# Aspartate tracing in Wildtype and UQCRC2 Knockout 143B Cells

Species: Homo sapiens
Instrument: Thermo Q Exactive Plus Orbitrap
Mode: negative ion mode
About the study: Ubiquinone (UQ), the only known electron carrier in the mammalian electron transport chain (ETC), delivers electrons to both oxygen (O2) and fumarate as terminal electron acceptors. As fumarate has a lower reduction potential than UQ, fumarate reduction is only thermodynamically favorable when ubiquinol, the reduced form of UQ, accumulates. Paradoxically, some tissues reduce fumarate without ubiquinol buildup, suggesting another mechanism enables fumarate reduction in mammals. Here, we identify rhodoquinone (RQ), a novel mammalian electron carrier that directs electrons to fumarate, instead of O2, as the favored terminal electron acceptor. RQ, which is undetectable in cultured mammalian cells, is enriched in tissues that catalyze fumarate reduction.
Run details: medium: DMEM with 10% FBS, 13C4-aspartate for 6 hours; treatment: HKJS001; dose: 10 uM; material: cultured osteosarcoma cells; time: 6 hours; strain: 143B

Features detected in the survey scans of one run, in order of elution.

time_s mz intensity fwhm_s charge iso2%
344 98.023 2.0e5 19 - -
344 190.009 7.5e4 23 - -
344 108.020 4.1e4 6 - -
344 105.018 3.2e4 16 - -
344 128.081 2.9e4 14 - -
344 234.994 2.6e4 13 - -
344 247.093 2.4e4 16 - -
345 128.038 8.9e4 9 - -
345 209.948 5.2e4 9 - -
345 322.068 3.4e4 14 - -
345 107.933 3.3e4 7 - -
345 131.083 2.9e4 17 - -
345 150.055 2.8e4 6 - -
345 116.933 2.7e4 22 - -
345 191.107 2.6e4 13 - -
346 301.041 3.3e4 17 - -
346 267.073 2.5e4 20 - -
347 339.123 2.3e5 18 1 -
347 125.899 5.7e4 7 - -
347 114.935 5.5e4 14 - -
347 162.957 4.9e4 32 - -
347 235.953 3.7e4 18 - -
347 228.986 2.8e4 10 - -
348 273.076 1.1e5 23 - -
348 176.055 1.0e5 14 - -
348 247.994 5.7e4 13 - -
348 168.014 4.3e4 22 - -
348 156.110 2.7e4 20 - -
348 388.116 2.4e4 16 - -
348 430.083 2.4e4 12 - -
349 333.005 4.2e4 12 - -
350 227.960 8.2e4 15 - -
350 129.031 6.2e4 17 - -
350 295.033 3.6e4 13 - -
350 161.912 2.8e4 12 - -
350 79.956 2.5e4 10 - -
350 183.065 2.5e4 17 - -
351 128.039 9.6e4 10 - -
351 82.040 3.2e4 6 - -
351 201.149 3.1e4 9 - -
353 130.094 1.7e5 20 - -
353 157.128 9.0e4 49 - -
353 100.039 5.7e4 19 - -
353 299.068 5.7e4 18 - -
353 150.038 4.9e4 17 - -
353 145.013 3.7e4 16 - -
353 187.060 3.2e4 15 - -
353 152.034 2.9e4 10 - -
353 113.096 2.5e4 23 - -
353 283.280 2.3e4 64 - -
354 132.055 1.3e5 7 - -
354 128.029 7.1e4 6 - -
354 174.040 6.0e4 17 - -
354 91.029 5.2e4 7 - -
354 118.040 4.4e4 7 - -
354 134.035 4.1e4 9 - -
354 121.051 3.8e4 9 - -
354 133.051 3.6e4 10 - -
354 127.014 3.4e4 46 - -
354 130.040 3.0e4 14 - -
354 209.117 2.2e4 7 - -
354 354.106 1.0e5 13 1 -
355 111.019 1.4e5 25 - -
355 74.023 1.3e5 16 - -
355 78.958 8.4e4 83 - -
355 302.000 4.9e4 25 - -
355 125.898 4.2e4 13 - -
355 185.056 3.5e4 13 - -
355 157.131 3.4e4 9 - -
355 126.091 3.2e4 49 - -
355 164.107 3.0e4 33 - -
355 153.054 2.9e4 26 - -
355 565.195 2.8e4 14 - -
355 187.106 2.6e4 19 - -
355 139.050 2.5e4 7 - -
357 130.050 1.1e5 20 - -
357 116.049 8.5e4 16 - -
357 157.129 7.8e4 39 - -
357 233.021 6.2e4 12 - -
357 155.009 5.2e4 16 - -
357 88.002 3.3e4 39 - -
357 133.086 2.9e4 12 - -
357 97.064 2.6e4 9 - -
357 414.170 1.4e5 17 1 -
358 225.064 1.7e5 17 - -
358 157.115 8.2e4 16 - -
358 131.034 5.9e4 32 - -
358 288.060 4.7e4 13 - -
358 429.154 4.4e4 9 1 -
358 142.065 3.7e4 10 - -
358 122.060 2.3e4 14 - -
358 261.149 2.3e4 7 - -
358 323.040 2.3e4 12 - -
359 374.115 2.5e4 13 - -
359 319.076 2.5e4 13 - -
360 244.093 4.5e4 16 - -
360 107.933 3.1e4 35 - -
360 127.896 2.5e4 25 - -
360 392.126 5.8e4 19 1 -
361 241.038 5.1e4 15 - -
361 148.050 5.0e4 12 - -
361 127.050 3.2e4 17 - -
361 142.094 3.0e4 23 - -
361 145.061 2.9e4 12 - -
361 130.058 2.6e4 6 - -
361 359.131 2.4e4 13 - -
361 157.186 2.4e4 38 - -
361 226.067 2.4e4 15 - -
361 163.075 2.3e4 9 - -
361 272.050 2.3e4 13 - -
362 265.057 3.3e4 15 - -
363 131.034 9.5e4 25 - -
363 130.040 9.3e4 4 - -
363 105.044 5.1e4 12 - -
363 136.039 4.7e4 109 - -
363 125.899 4.4e4 9 - -
363 147.066 3.4e4 6 - -
363 184.061 2.9e4 7 - -
363 78.965 2.8e4 17 - -
363 228.088 2.6e4 9 - -
363 201.076 2.3e4 13 - -
363 243.062 3.5e4 13 - -
364 173.056 4.1e4 29 - -
364 178.086 2.6e4 6 - -
364 231.023 1.3e5 16 1 -
366 256.093 1.7e5 19 1 -
366 157.116 8.3e4 20 - -
366 126.018 5.6e4 28 - -
366 128.070 2.7e4 15 - -
366 179.070 2.7e4 6 - -
366 122.966 2.6e4 10 - -
366 177.091 2.4e4 7 - -
367 84.044 6.7e4 16 - -
367 203.066 6.0e4 20 - -
367 125.899 4.8e4 6 - -
367 152.070 4.0e4 17 - -
367 150.055 3.2e4 6 - -
367 149.055 2.8e4 13 - -
367 140.985 2.3e4 12 - -
369 144.029 4.6e4 16 - -
369 315.081 7.1e4 12 1 -
370 357.133 6.1e4 14 1 -
370 70.028 3.9e4 15 - -
370 111.080 2.9e4 25 - -
370 245.971 2.7e4 13 - -
370 93.000 2.6e4 10 - -
370 335.089 3.8e4 13 - -
371 104.034 9.2e4 16 - -
371 168.026 7.4e4 16 - -
371 139.006 6.9e4 12 - -
371 132.866 4.0e4 47 - -
371 79.956 3.5e4 10 - -
371 162.959 3.4e4 19 - -
371 149.059 3.4e4 28 - -
371 156.138 2.9e4 16 - -
371 99.080 2.8e4 25 - -
371 208.019 2.7e4 12 - -
371 320.011 2.5e4 16 - -
371 186.025 2.4e4 13 - -
373 91.021 2.2e5 7 - -
373 93.044 6.1e4 12 - -
373 125.899 4.8e4 6 - -
373 180.957 4.2e4 42 - -
373 274.104 4.2e4 14 - -
373 158.128 3.6e4 6 - -
373 92.927 3.3e4 55 - -
374 137.034 1.4e5 22 - -
374 211.169 2.8e4 31 - -
374 130.058 2.6e4 9 - -
374 138.055 2.5e4 6 - -
374 181.122 2.3e4 17 - -
376 153.054 2.8e4 22 - -
377 157.115 6.4e4 10 - -
377 93.044 6.3e4 10 - -
377 268.071 3.8e4 28 - -
377 77.968 3.5e4 32 - -
377 157.131 3.4e4 16 - -
377 168.910 3.0e4 22 - -
377 144.073 2.6e4 15 - -
379 105.935 6.0e4 157 - -
379 122.043 2.9e4 13 - -
379 115.002 2.8e4 35 - -
380 126.904 9.3e4 22 - -
380 124.990 4.8e4 17 - -
380 183.065 2.7e4 22 - -
380 215.066 2.5e4 12 - -
380 176.055 2.3e4 9 - -
382 146.081 5.5e4 17 - -
382 140.964 4.3e4 45 - -
382 108.020 3.9e4 10 - -
382 189.039 3.3e4 19 - -
383 109.039 2.2e5 17 - -
383 83.024 1.8e5 16 - -
383 91.029 8.5e4 16 - -
383 92.024 8.4e4 16 - -
383 82.040 4.5e4 16 - -
383 114.935 4.4e4 19 - -
383 124.050 4.0e4 16 - -
383 99.019 3.8e4 33 - -
383 166.061 3.2e4 20 - -
383 218.103 3.0e4 22 - -
383 272.018 2.8e4 41 - -
383 208.097 2.6e4 10 - -
383 228.931 2.5e4 6 - -
385 243.062 1.5e5 15 - -
385 113.034 1.4e5 9 - -
385 167.034 8.5e4 17 - -
385 180.032 6.9e4 17 - -
385 125.899 5.8e4 6 - -
385 259.129 5.2e4 29 - -
385 108.020 4.4e4 9 - -
385 239.871 3.2e4 43 - -
385 179.070 2.5e4 19 - -
385 105.054 2.3e4 13 - -
386 157.116 7.7e4 15 - -
386 233.077 5.2e4 16 - -
386 201.076 3.8e4 80 - -
386 79.956 3.1e4 15 - -
386 156.138 3.1e4 13 - -
388 117.048 3.9e4 19 - -
388 211.169 3.4e4 52 - -
388 140.034 3.1e4 13 - -
388 112.050 2.7e4 12 - -
388 203.082 2.7e4 7 - -
388 195.102 2.4e4 17 - -
389 157.128 7.2e4 22 - -
389 355.097 5.1e4 47 - -
389 194.939 5.1e4 35 - -
389 237.871 4.4e4 109 - -
389 157.131 3.2e4 7 - -
389 204.912 2.6e4 25 - -
389 283.078 2.3e4 13 - -
389 164.107 2.2e4 6 - -
390 90.008 1.7e5 103 - -
390 131.034 1.2e5 19 - -
390 130.040 9.1e4 9 - -
390 121.051 8.1e4 12 - -
390 163.061 5.9e4 16 - -
390 123.055 5.5e4 22 - -
390 133.051 5.4e4 10 - -
390 175.061 5.0e4 12 - -
390 81.044 4.9e4 19 - -
390 186.077 4.7e4 12 - -
390 189.077 4.1e4 9 - -
390 146.071 3.2e4 6 - -
390 153.029 3.0e4 6 - -
390 215.092 3.0e4 51 - -
390 228.088 2.6e4 3 - -
390 183.066 2.6e4 19 - -
392 157.024 1.8e5 17 - -
392 157.115 7.1e4 19 - -
392 162.958 3.8e4 7 - -
392 134.972 2.9e4 12 - -
392 153.054 2.9e4 28 - -
392 90.026 2.8e4 13 - -
392 161.008 2.7e4 13 - -
392 214.054 2.5e4 16 - -
392 223.133 2.4e4 10 - -
393 115.039 1.9e5 15 - -
393 255.132 1.7e5 16 1 -
393 139.006 8.0e4 22 - -
393 143.045 5.4e4 16 - -
393 192.033 4.2e4 23 - -
393 367.139 4.1e4 20 - -
393 88.003 3.4e4 36 - -
393 161.038 3.2e4 12 - -
393 214.189 2.4e4 12 - -
393 99.019 2.3e4 9 - -
394 290.037 3.6e4 16 - -
395 377.142 7.0e4 49 - -
395 289.070 5.9e4 13 - -
395 174.061 5.5e4 17 - -
395 296.073 4.0e4 16 - -
395 127.896 2.9e4 23 - -
395 188.100 2.5e4 17 - -
395 152.034 2.5e4 12 - -
395 177.091 2.3e4 26 - -
395 279.098 2.3e4 17 - -
395 327.159 1.0e5 19 1 4
396 240.870 6.2e4 108 - -
396 201.048 3.1e4 13 - -
398 206.046 1.2e5 51 - -
398 165.055 3.6e4 51 - -
398 237.133 3.1e4 7 - -
398 93.030 2.7e4 23 - -
399 125.899 5.8e4 12 - -
399 114.935 4.5e4 20 - -
399 215.128 4.3e4 58 - -
399 109.028 3.5e4 17 - -
399 134.959 3.5e4 19 - -
399 312.011 3.1e4 45 - -
399 286.013 3.1e4 38 - -
399 126.091 3.0e4 20 - -
399 242.103 2.6e4 71 - -
399 113.096 2.6e4 10 - -
401 108.020 4.9e4 7 - -
401 155.946 4.3e4 74 - -
401 134.046 3.7e4 154 - -
401 156.943 3.1e4 26 - -
401 156.138 2.7e4 32 - -
401 215.055 2.5e4 15 - -
402 95.979 9.3e4 118 - -
402 152.995 6.1e4 17 - -
402 174.954 4.4e4 61 - -
402 162.958 4.2e4 6 - -
402 122.966 3.7e4 35 - -
402 78.965 3.4e4 48 - -
402 253.117 3.4e4 8 - -
402 236.870 3.1e4 45 - -
403 83.024 1.4e5 6 - -
403 148.050 7.9e4 6 - -
403 173.956 7.3e4 67 - -
403 77.968 5.0e4 84 - -
403 238.869 4.8e4 52 - -
403 136.050 4.5e4 6 - -
403 234.872 4.0e4 81 - -
403 81.044 3.8e4 9 - -
403 79.956 2.8e4 22 - -
403 184.061 2.7e4 9 - -
403 124.050 2.7e4 7 - -
403 120.044 2.5e4 12 - -
403 163.075 2.5e4 13 - -
403 125.034 2.4e4 7 - -
405 157.128 7.5e4 26 - -
405 143.034 4.0e4 16 - -
405 180.991 2.5e4 7 - -
406 325.143 4.4e4 10 - -
406 242.872 3.2e4 44 - -
406 282.084 2.6e4 19 - -
406 251.101 2.4e4 9 - -
408 156.065 4.4e4 96 - -
408 198.953 3.5e4 35 - -
408 164.107 2.5e4 13 - -
408 391.092 3.1e4 30 1 -
409 130.040 6.0e4 6 - -
409 118.040 5.2e4 6 - -
409 187.107 4.9e4 22 - -
409 134.035 4.2e4 7 - -
409 125.899 3.8e4 10 - -
409 186.084 3.2e4 7 - -
409 214.189 2.8e4 13 - -
409 172.045 2.7e4 13 - -
409 156.110 2.7e4 13 - -
409 122.043 2.6e4 13 - -
409 111.080 2.5e4 22 - -
409 351.049 2.3e4 12 - -
411 115.039 2.1e5 16 - -
411 206.066 1.4e5 20 - -
411 413.136 5.0e4 25 - -
411 105.044 4.6e4 13 - -
411 195.138 4.4e4 38 - -
411 162.039 3.8e4 20 - -
411 82.040 3.7e4 4 - -
411 149.059 3.1e4 6 - -
411 142.094 2.7e4 16 - -
411 150.066 2.6e4 10 - -
412 369.109 9.7e4 27 - -
412 157.115 7.0e4 17 - -
412 427.086 3.7e4 20 - -
412 146.045 3.0e4 22 - -
412 93.000 2.9e4 29 - -
412 317.099 2.6e4 11 - -
412 90.026 2.4e4 6 - -
414 127.014 3.5e4 51 - -
414 114.933 3.0e4 15 - -
414 157.113 2.9e4 14 - -
414 150.055 2.7e4 25 - -
414 331.091 2.5e4 22 - -
414 126.018 2.4e4 7 - -
414 191.019 2.4e4 9 - -
415 139.006 9.4e4 19 - -
415 152.001 7.1e4 17 - -
415 146.965 5.8e4 23 - -
415 186.157 3.4e4 118 - -
415 134.060 3.1e4 12 - -
415 196.028 2.7e4 9 - -
415 201.149 2.5e4 25 - -
415 191.107 2.5e4 13 - -
417 242.040 1.2e5 27 - -
417 157.128 6.9e4 57 - -
417 168.077 5.7e4 16 - -
417 259.129 4.8e4 17 - -
417 174.946 4.7e4 32 - -
417 406.107 3.4e4 19 1 -
417 233.923 3.3e4 6 - -
418 594.211 1.4e5 16 1 -
418 220.046 1.2e5 22 - -
418 119.049 1.1e5 19 - -
418 140.070 1.1e5 67 - -
418 421.078 9.4e4 19 - -
418 586.178 5.0e4 13 1 -
418 125.899 4.9e4 7 - -
418 336.898 4.5e4 29 - -
418 170.081 4.4e4 147 - -
418 235.953 4.4e4 49 - -
418 598.134 4.3e4 13 - -
418 272.883 3.9e4 41 - -
418 137.939 3.7e4 32 - -
418 126.091 2.8e4 10 - -
418 217.991 2.7e4 6 - -
